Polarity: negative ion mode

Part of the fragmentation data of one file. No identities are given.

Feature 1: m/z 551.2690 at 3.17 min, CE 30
m/z (Th) | abundance
:-: | :-:
72.369 | 100
96.863 | 99

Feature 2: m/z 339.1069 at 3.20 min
m/z (Th) | abundance
:-: | :-:
339.107 | 100

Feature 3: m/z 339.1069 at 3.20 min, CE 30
m/z (Th) | abundance
:-: | :-:
72.678 | 13
96.862 | 23
145.026 | 100
339.106 | 49

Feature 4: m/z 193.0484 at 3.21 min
m/z (Th) | abundance
:-: | :-:
193.048 | 100

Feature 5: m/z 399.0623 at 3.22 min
m/z (Th) | abundance
:-: | :-:
323.075 | 10
324.078 | 2
399.063 | 100

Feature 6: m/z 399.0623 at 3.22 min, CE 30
m/z (Th) | abundance
:-: | :-:
96.860 | 92
113.021 | 29
161.022 | 100
285.039 | 99
337.054 | 37

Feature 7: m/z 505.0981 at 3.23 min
m/z (Th) | abundance
:-: | :-:
505.098 | 100

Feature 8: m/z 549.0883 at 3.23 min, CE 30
m/z (Th) | abundance
:-: | :-:
96.858 | 63
300.026 | 100
301.035 | 57
505.098 | 53

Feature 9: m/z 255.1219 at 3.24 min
m/z (Th) | abundance
:-: | :-:
255.122 | 100

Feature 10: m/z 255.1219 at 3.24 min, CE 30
m/z (Th) | abundance
:-: | :-:
123.079 | 21
137.094 | 33
139.110 | 45
193.121 | 19
211.131 | 47
255.122 | 100

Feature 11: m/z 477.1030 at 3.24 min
m/z (Th) | abundance
:-: | :-:
373.186 | 3
377.181 | 16
378.185 | 3
379.191 | 1
477.104 | 100

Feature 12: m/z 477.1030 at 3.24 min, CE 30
m/z (Th) | abundance
:-: | :-:
96.860 | 48
151.001 | 100
301.033 | 92
477.106 | 64

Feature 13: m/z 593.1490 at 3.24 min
m/z (Th) | abundance
:-: | :-:
241.106 | 80
242.109 | 8
255.122 | 48
256.125 | 6
489.160 | 7
490.164 | 2
593.150 | 100

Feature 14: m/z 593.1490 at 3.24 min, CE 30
m/z (Th) | abundance
:-: | :-:
96.860 | 83
285.039 | 100

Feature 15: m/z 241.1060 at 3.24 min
m/z (Th) | abundance
:-: | :-:
241.106 | 100

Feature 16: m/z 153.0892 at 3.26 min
m/z (Th) | abundance
:-: | :-:
153.089 | 100

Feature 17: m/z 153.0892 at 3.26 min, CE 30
m/z (Th) | abundance
:-: | :-:
64.997 | 29
96.859 | 91
104.993 | 57
108.986 | 100
109.026 | 39
153.089 | 50

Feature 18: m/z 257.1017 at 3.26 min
m/z (Th) | abundance
:-: | :-:
257.102 | 100

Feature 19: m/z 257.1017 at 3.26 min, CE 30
m/z (Th) | abundance
:-: | :-:
59.012 | 34
72.344 | 43
96.862 | 54
153.089 | 100

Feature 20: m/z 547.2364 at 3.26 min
m/z (Th) | abundance
:-: | :-:
289.071 | 3
293.065 | 100
294.068 | 13
547.237 | 74

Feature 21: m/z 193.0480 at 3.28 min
m/z (Th) | abundance
:-: | :-:
189.053 | 4
193.048 | 100

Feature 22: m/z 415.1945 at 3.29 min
m/z (Th) | abundance
:-: | :-:
415.195 | 100

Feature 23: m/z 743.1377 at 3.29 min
m/z (Th) | abundance
:-: | :-:
743.136 | 100

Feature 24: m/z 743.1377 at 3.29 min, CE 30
m/z (Th) | abundance
:-: | :-:
72.357 | 74
72.361 | 69
96.857 | 89
96.863 | 100

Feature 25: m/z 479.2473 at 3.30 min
m/z (Th) | abundance
:-: | :-:
433.077 | 100
434.079 | 18
435.081 | 2
479.247 | 3

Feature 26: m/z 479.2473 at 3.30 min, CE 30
m/z (Th) | abundance
:-: | :-:
433.242 | 100

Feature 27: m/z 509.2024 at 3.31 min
m/z (Th) | abundance
:-: | :-:
241.106 | 3
509.203 | 100

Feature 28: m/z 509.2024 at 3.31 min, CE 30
m/z (Th) | abundance
:-: | :-:
96.862 | 38
179.068 | 100
313.127 | 39

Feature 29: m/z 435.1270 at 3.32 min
m/z (Th) | abundance
:-: | :-:
435.127 | 100

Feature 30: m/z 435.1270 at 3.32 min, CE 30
m/z (Th) | abundance
:-: | :-:
96.858 | 39
145.026 | 81
163.037 | 40
205.047 | 37
435.128 | 100

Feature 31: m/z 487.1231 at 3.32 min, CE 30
m/z (Th) | abundance
:-: | :-:
96.861 | 100
161.021 | 89

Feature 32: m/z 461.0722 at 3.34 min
m/z (Th) | abundance
:-: | :-:
285.037 | 1
431.190 | 2
461.072 | 100

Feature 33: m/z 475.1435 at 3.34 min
m/z (Th) | abundance
:-: | :-:
461.072 | 100
463.075 | 3

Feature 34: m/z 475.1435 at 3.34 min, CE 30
m/z (Th) | abundance
:-: | :-:
73.032 | 90
96.862 | 100

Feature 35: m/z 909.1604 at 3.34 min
m/z (Th) | abundance
:-: | :-:
909.158 | 100

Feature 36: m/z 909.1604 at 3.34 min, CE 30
m/z (Th) | abundance
:-: | :-:
72.367 | 63
96.863 | 100

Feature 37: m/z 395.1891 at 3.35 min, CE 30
m/z (Th) | abundance
:-: | :-:
72.244 | 30
96.856 | 20
96.863 | 29
349.183 | 100

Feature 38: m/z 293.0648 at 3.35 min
m/z (Th) | abundance
:-: | :-:
293.065 | 100

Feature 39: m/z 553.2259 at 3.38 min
m/z (Th) | abundance
:-: | :-:
353.122 | 36
354.126 | 6
377.180 | 51
378.183 | 8
553.226 | 100

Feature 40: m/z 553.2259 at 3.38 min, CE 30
m/z (Th) | abundance
:-: | :-:
72.511 | 38
96.860 | 100

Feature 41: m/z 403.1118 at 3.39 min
m/z (Th) | abundance
:-: | :-:
403.112 | 100

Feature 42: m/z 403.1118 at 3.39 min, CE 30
m/z (Th) | abundance
:-: | :-:
403.113 | 100

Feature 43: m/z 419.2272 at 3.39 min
m/z (Th) | abundance
:-: | :-:
419.227 | 100

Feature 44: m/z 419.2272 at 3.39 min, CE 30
m/z (Th) | abundance
:-: | :-:
72.244 | 100
96.856 | 44
96.863 | 80

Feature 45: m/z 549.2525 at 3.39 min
m/z (Th) | abundance
:-: | :-:
451.103 | 100
452.105 | 18
453.105 | 3
549.254 | 29

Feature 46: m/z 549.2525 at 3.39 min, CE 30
m/z (Th) | abundance
:-: | :-:
72.285 | 43
96.860 | 100

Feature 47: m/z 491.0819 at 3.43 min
m/z (Th) | abundance
:-: | :-:
327.143 | 35
328.146 | 5
329.150 | 1
367.065 | 27
368.069 | 4
491.082 | 100

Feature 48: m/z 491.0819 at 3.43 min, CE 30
m/z (Th) | abundance
:-: | :-:
96.859 | 72
315.049 | 100

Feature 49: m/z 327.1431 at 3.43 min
m/z (Th) | abundance
:-: | :-:
327.143 | 100

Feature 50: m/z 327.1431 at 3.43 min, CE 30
m/z (Th) | abundance
:-: | :-:
59.012 | 100
72.689 | 28
96.861 | 45

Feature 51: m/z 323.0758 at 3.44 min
m/z (Th) | abundance
:-: | :-:
219.064 | 16
220.067 | 2
323.076 | 100
